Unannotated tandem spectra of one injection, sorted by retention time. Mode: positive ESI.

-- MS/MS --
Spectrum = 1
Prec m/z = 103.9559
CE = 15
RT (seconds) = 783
# Mass	Rel. Int. (%)
74.5528	100

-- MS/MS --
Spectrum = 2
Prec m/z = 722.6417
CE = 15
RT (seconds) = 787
# Mass	Rel. Int. (%)
93.0703	7
101.0602	7
133.0858	7
135.0772	8
135.0821	9
145.0999	5
151.0753	16
153.0898	23
153.0940	7
161.1334	5
191.1068	25
203.1071	5
205.1199	8
217.1937	5
221.0744	5
257.2272	12
265.2558	5
309.2256	27
341.4135	5
369.3483	22
370.3481	5
370.3596	5
383.3316	100
384.3337	29
385.3328	7
385.3459	8
421.2906	5
423.3061	5
449.3222	15
457.3665	23
459.2910	24
485.3962	8
577.5157	11
577.6860	5
679.4516	5
722.6400	14

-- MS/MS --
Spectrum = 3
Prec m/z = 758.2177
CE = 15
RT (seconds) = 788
# Mass	Rel. Int. (%)
101.0593	10
125.0006	17
147.0668	7
149.0454	14
177.1642	7
184.0730	91
185.0789	7
207.0312	14
221.0816	22
275.7939	7
281.0513	100
282.0491	21
283.0464	30
326.9663	21
341.0100	11
341.0209	20
342.0145	20
343.0166	7
355.0695	19
356.0686	18
361.0310	11
369.3520	11
388.2437	7
389.1924	11
391.2070	65
415.0301	15
429.0827	13
430.0873	8
431.0835	11
503.1030	8
503.1151	7
505.1058	16
551.3690	7
630.3922	7
758.2123	8
758.2261	12

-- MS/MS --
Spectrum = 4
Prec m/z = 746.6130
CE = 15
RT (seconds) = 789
# Mass	Rel. Int. (%)
58.0867	37
86.0992	21
118.1170	15
125.1349	20
131.1104	15
134.1113	16
145.1012	17
184.0746	100
194.1558	15
201.1512	20
224.8040	44
260.1612	17
369.3513	52
370.3509	23
395.3601	17
402.1919	19
421.4718	17
433.2519	28
435.7769	14
457.3038	26
465.8979	19
536.8293	31
577.5204	17
603.5338	18
607.3965	14
624.5703	25
633.4247	24
637.4050	17
654.4294	17
699.5443	19
699.5601	26
729.5116	33
729.5706	15
730.5231	22
730.8986	22
732.5927	15

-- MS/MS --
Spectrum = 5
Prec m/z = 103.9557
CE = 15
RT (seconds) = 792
# Mass	Rel. Int. (%)
50.6202	100
98.7806	90

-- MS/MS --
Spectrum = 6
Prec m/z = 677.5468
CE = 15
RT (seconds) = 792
# Mass	Rel. Int. (%)
151.0759	6
369.3476	5
383.3294	100
384.3331	33

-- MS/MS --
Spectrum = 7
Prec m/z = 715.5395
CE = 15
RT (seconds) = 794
# Mass	Rel. Int. (%)
59.0504	4
110.1031	4
133.0858	3
184.0712	7
215.1803	4
313.2777	3
338.3995	3
347.1789	7
368.1698	6
369.3513	20
369.6873	4
370.3567	5
430.2791	3
435.2867	4
455.3556	3
475.9462	5
483.4101	4
492.7628	5
497.2773	5
514.7321	4
525.3531	4
546.0930	5
549.3762	4
567.9661	5
576.5252	4
604.8491	10
638.5919	4
647.2574	4
666.3888	4
671.0848	5
698.9470	5
701.8373	17
702.9263	4
703.5438	4
715.5328	61
715.5431	100

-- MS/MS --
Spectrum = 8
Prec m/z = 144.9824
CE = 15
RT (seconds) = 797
# Mass	Rel. Int. (%)
62.9304	16
64.9272	6
80.9398	4
81.0681	9
103.9308	8
103.9565	100
105.0453	5
105.9547	78
106.0675	4
107.0620	8
112.0683	4
121.0398	8
127.0536	6
129.0598	6
130.0771	11
133.0794	6
140.9754	10
141.0574	12

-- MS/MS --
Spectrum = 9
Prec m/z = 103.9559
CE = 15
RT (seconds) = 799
# Mass	Rel. Int. (%)
56.9587	62
58.9473	51
61.8985	69
63.0255	64
68.0042	38
72.9495	100
81.9477	77
87.0317	67
101.9468	46

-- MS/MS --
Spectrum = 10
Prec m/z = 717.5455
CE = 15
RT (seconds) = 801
# Mass	Rel. Int. (%)
158.9638	4
161.1337	6
174.9387	10
184.0752	5
213.1090	4
215.1238	4
242.9233	6
304.0835	5
335.2204	9
349.1921	5
349.1983	5
351.2076	6
351.2145	9
351.2238	7
353.2308	5
369.3554	11
413.8679	4
445.2706	4
492.3154	12
493.2114	4
528.6545	5
529.9589	4
539.7881	4
568.3684	6
574.3508	10
594.3782	4
598.6774	6
616.7182	5
645.1846	8
656.4185	5
671.4091	5
687.6752	5
689.4270	6
701.5413	6
702.7818	7
717.5448	100

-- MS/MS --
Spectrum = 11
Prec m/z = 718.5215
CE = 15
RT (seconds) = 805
# Mass	Rel. Int. (%)
103.0769	10
106.9509	23
125.0005	16
158.9637	13
177.1134	9
184.0736	63
226.9485	14
242.9252	30
333.2051	9
349.1983	22
351.2151	23
351.2262	20
353.2331	9
369.1490	9
369.3493	37
370.3503	10
450.9406	10
460.0334	9
460.6823	9
561.9232	13
575.0787	10
582.4113	9
589.2557	20
591.3640	12
641.2748	26
654.2059	10
658.0539	10
662.8260	9
675.0813	10
683.8089	10
688.9266	9
694.7141	11
700.6973	11
703.1406	13
713.8973	9
718.5212	100

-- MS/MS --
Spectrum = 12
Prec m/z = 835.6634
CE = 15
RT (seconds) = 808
# Mass	Rel. Int. (%)
206.0497	36
230.8852	26
232.8906	28
321.6735	41
443.4348	25
454.7417	29
490.4077	24
565.1393	24
602.8430	27
611.8409	39
625.3727	51
625.5354	29
632.6378	26
637.9642	35
654.6121	38
655.6103	26
656.3951	33
675.8792	28
686.2629	40
702.2977	24
717.7274	38
719.2765	37
776.5957	46
778.1111	25
778.5975	25
778.9547	28
783.7819	37
789.5909	36
790.8257	30
796.2012	33
799.4684	31
804.4323	26
813.8010	28
816.8636	25
826.1938	30
835.6581	100

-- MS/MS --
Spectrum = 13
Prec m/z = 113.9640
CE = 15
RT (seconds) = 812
# Mass	Rel. Int. (%)
51.8177	100
65.9259	86
71.6691	83
71.7040	79
86.7559	65
88.1396	90
90.6125	48
113.9643	52

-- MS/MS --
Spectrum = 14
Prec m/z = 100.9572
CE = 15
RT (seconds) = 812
# Mass	Rel. Int. (%)
50.3372	100
61.5008	41
74.3417	92
74.6136	35
75.5729	61
79.5557	90

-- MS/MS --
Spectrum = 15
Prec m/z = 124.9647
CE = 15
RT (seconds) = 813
# Mass	Rel. Int. (%)
58.8226	97
60.5805	56
62.9819	90
73.6262	64
109.5374	100

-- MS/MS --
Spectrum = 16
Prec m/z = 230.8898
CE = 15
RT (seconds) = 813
# Mass	Rel. Int. (%)
76.9477	30
83.9662	17
108.0567	15
118.0622	17
125.8886	16
127.8854	14
130.8987	24
130.9113	18
132.9034	100
133.8989	18
139.9162	9
147.9117	17
148.1365	11
148.9082	57
148.9902	22
149.9067	16
150.9121	94
150.9183	17
152.9027	22
153.8400	9
158.9802	19
168.9277	38
173.9313	18
175.9188	18
184.7822	9
184.8619	12
190.8935	19
190.9429	19
191.0925	20
193.9282	52
204.0442	28
220.0238	13
228.7911	12

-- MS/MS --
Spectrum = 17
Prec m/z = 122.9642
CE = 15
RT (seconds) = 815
# Mass	Rel. Int. (%)
50.0308	19
56.9112	20
56.9513	100
57.8888	33
58.9031	14
65.0499	21
65.9722	23
65.9864	55
66.0360	14
69.9881	35
72.1050	25
73.9721	14
74.0330	91
75.0647	17
77.9970	16
82.0093	79
82.0627	26
100.9781	24
107.1134	21
108.0057	77
108.9912	18
111.8483	29
111.9019	37
114.9752	16
118.1096	20
118.8708	21
120.0773	22

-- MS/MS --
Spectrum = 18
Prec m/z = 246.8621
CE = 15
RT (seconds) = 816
# Mass	Rel. Int. (%)
93.9665	18
96.9378	17
101.0176	20
133.8964	32
134.9581	25
136.8696	21
138.9636	26
139.8667	50
139.8848	23
144.9182	84
147.9017	18
149.9063	61
152.8633	18
167.8606	60
167.8662	21
167.9151	25
168.9036	20
174.1084	41
175.9041	22
180.9161	19
187.8635	48
188.1031	32
188.9034	100
188.9351	25
191.9825	17
206.9152	50
207.0877	27
207.8200	35
207.9210	41
208.9151	19
208.9435	20
213.8684	26
230.0028	26
231.8292	19
233.8390	24
239.8360	19

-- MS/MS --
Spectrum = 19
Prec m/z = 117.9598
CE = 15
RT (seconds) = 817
# Mass	Rel. Int. (%)
71.9528	100

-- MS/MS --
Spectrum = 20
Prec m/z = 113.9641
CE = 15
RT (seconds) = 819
# Mass	Rel. Int. (%)
50.9285	8
59.9401	24
60.0000	15
65.0578	30
66.0255	9
67.9596	10
70.0046	10
70.0303	8
70.0753	100
73.9539	8
74.9412	11
76.0101	23
81.0991	10
81.9629	14
82.0151	18
93.9284	39
100.8978	14
105.9553	11

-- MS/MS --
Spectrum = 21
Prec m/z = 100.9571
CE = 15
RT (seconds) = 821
# Mass	Rel. Int. (%)
66.7636	45
67.8787	24
84.4775	25
96.7686	100
99.3790	47

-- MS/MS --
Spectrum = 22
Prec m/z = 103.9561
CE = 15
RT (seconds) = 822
# Mass	Rel. Int. (%)
70.8905	100

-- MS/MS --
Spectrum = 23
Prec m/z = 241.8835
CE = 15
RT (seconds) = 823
# Mass	Rel. Int. (%)
66.0308	100
69.9091	40
70.1021	56
78.1018	73
105.9350	41
106.9164	60
106.9376	55
107.0186	54
114.0852	55
114.9580	80
114.9799	33
117.0596	36
118.1262	45
124.9954	88
127.9837	38
130.9437	32
131.9736	33
131.9868	38
140.8728	85
144.8706	33
156.8658	44
156.8900	33
158.8893	38
160.8845	34
162.9147	46
165.8764	36
169.8379	36
172.9856	90
184.8621	55
191.7990	45
201.1915	34
212.2325	41
214.0159	58
216.1410	92
224.1609	41
226.8348	33

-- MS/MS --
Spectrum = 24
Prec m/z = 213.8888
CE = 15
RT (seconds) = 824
# Mass	Rel. Int. (%)
74.9379	72
86.0031	35
89.9076	24
90.9050	50
91.9009	21
95.0650	29
96.9628	23
98.9622	24
106.9528	18
116.9309	22
122.9472	38
130.9337	46
131.9263	38
131.9311	100
132.9591	19
133.9271	83
133.9315	47
134.8680	19
142.0762	22
169.9523	18
176.0314	24
192.8288	24
192.9448	39
209.9905	39

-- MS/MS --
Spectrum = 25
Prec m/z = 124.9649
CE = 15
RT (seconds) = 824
# Mass	Rel. Int. (%)
51.5104	100
53.3884	27
54.1646	29
59.1062	49
63.0713	27
90.2021	45

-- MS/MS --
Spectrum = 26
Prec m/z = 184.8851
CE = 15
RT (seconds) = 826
# Mass	Rel. Int. (%)
88.0000	43
98.9625	22
101.9602	46
102.9552	100
103.9447	37
134.0304	46
151.0574	84
167.0779	24
168.9177	21
171.1913	69

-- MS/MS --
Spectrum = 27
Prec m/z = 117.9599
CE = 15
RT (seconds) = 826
# Mass	Rel. Int. (%)
112.9813	100

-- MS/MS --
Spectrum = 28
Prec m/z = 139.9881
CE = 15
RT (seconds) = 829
# Mass	Rel. Int. (%)
98.9605	100
99.9383	7
100.9565	31
104.8461	18

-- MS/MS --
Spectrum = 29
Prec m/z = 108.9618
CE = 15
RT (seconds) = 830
# Mass	Rel. Int. (%)
50.9667	49
81.9372	100
95.9503	75
98.9608	57

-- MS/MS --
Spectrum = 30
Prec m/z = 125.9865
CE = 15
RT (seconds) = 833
# Mass	Rel. Int. (%)
102.0438	100
106.2434	43
115.5665	46

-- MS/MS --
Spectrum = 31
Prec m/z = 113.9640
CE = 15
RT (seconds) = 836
# Mass	Rel. Int. (%)
53.0655	54
54.0154	58
59.0901	32
91.8817	83
94.0007	100
94.9881	43
99.0352	55

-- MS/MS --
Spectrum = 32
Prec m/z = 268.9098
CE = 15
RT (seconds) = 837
# Mass	Rel. Int. (%)
72.9393	23
99.9358	51
109.9692	48
118.8994	28
122.9564	29
124.9013	57
126.9728	38
132.9036	100
135.0470	29
137.9612	33
140.1089	39
140.8687	23
150.9159	28
151.9231	24
156.8900	71
158.8893	43
164.9248	27
167.9159	39
169.9827	22
172.8970	38
184.8644	37
185.9032	22
188.8628	22
188.9163	46
192.8698	33
192.9040	63
197.8851	35
198.9293	88
206.1507	28
210.1077	24
210.8783	26
218.9585	28
221.0950	28
234.8406	24
235.8271	24
240.8335	23

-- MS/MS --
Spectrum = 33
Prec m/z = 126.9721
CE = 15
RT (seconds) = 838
# Mass	Rel. Int. (%)
98.9632	100
111.9662	45
123.0169	89

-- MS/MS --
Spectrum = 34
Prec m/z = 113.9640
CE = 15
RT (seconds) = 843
# Mass	Rel. Int. (%)
53.0520	64
58.0747	23
60.9590	89
85.0585	33
92.0422	38
98.1124	100
98.1332	91

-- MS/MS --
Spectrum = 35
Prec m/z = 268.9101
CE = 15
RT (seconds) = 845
# Mass	Rel. Int. (%)
126.8770	33
128.8961	44
132.9048	97
133.0989	51
138.8790	66
138.9042	44
138.9661	28
139.8661	49
140.8732	59
145.9131	34
148.9236	57
149.9081	34
151.9224	44
152.9241	35
153.9094	31
155.8596	36
156.8919	39
166.9315	53
167.0750	40
167.8726	75
167.9162	47
168.8710	37
169.8351	100
169.8893	78
172.0853	32
177.8958	95
192.8689	47
192.8781	29
192.9103	48
198.9071	97
208.8646	39
212.9463	32
222.1035	58
232.8357	32
247.8388	36
266.2544	98

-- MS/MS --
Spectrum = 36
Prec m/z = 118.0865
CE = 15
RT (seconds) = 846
# Mass	Rel. Int. (%)
118.0883	100

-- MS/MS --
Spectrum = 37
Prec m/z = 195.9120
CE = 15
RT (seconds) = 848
# Mass	Rel. Int. (%)
53.9456	14
72.9366	87
80.0931	53
113.9639	50
118.9210	26
120.9523	100
127.9035	20
130.8963	39
132.9017	16
138.9276	23
138.9588	14
138.9653	90
139.0923	18
148.1963	32
151.1013	51
154.9052	15
156.9791	16
157.8751	19
158.9720	18
160.0033	15
165.9364	99
177.0222	40
180.0822	22
191.8541	20

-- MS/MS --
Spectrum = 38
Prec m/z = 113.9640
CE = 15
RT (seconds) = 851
# Mass	Rel. Int. (%)
54.9914	77
55.9042	36
61.0065	53
62.9092	60
88.9731	43
89.9615	28
113.9640	100

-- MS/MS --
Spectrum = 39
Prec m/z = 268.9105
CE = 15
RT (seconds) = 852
# Mass	Rel. Int. (%)
71.9288	42
124.8807	34
125.9725	42
128.8937	34
130.9313	63
132.9875	55
138.8895	37
140.8713	97
150.9173	48
151.9231	57
153.0701	45
155.8597	37
166.0568	89
171.9160	43
174.8735	38
182.9356	51
183.8634	32
185.8866	60
188.8773	34
195.8770	31
208.8968	100
210.8810	35
210.8911	40
212.8727	94
214.8289	80
215.8296	37
217.8744	52
222.7634	49
223.1143	57
227.8803	78
229.8587	62
235.1280	31
241.7262	57
241.7534	48
241.8451	40
253.9675	54

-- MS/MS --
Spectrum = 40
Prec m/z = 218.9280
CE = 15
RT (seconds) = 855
# Mass	Rel. Int. (%)
66.0197	96
104.8995	18
110.9620	60
116.9747	23
118.9195	70
119.0879	42
120.9494	44
122.9494	47
122.9536	39
128.8961	29
130.9240	27
132.9035	47
136.0495	32
136.9229	36
136.9306	48
138.9613	100
138.9658	81
140.9596	26
146.8916	21
150.0416	35
151.9197	29
168.8645	21
168.8704	23
170.9847	36
177.0513	35
180.0886	25
181.9038	21
187.1127	40
201.0954	55
202.0729	30
203.8266	21
207.0367	31
210.8773	30
214.8264	53
216.8243	25
217.0921	44

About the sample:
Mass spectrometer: Waters SYNAPT G2-S
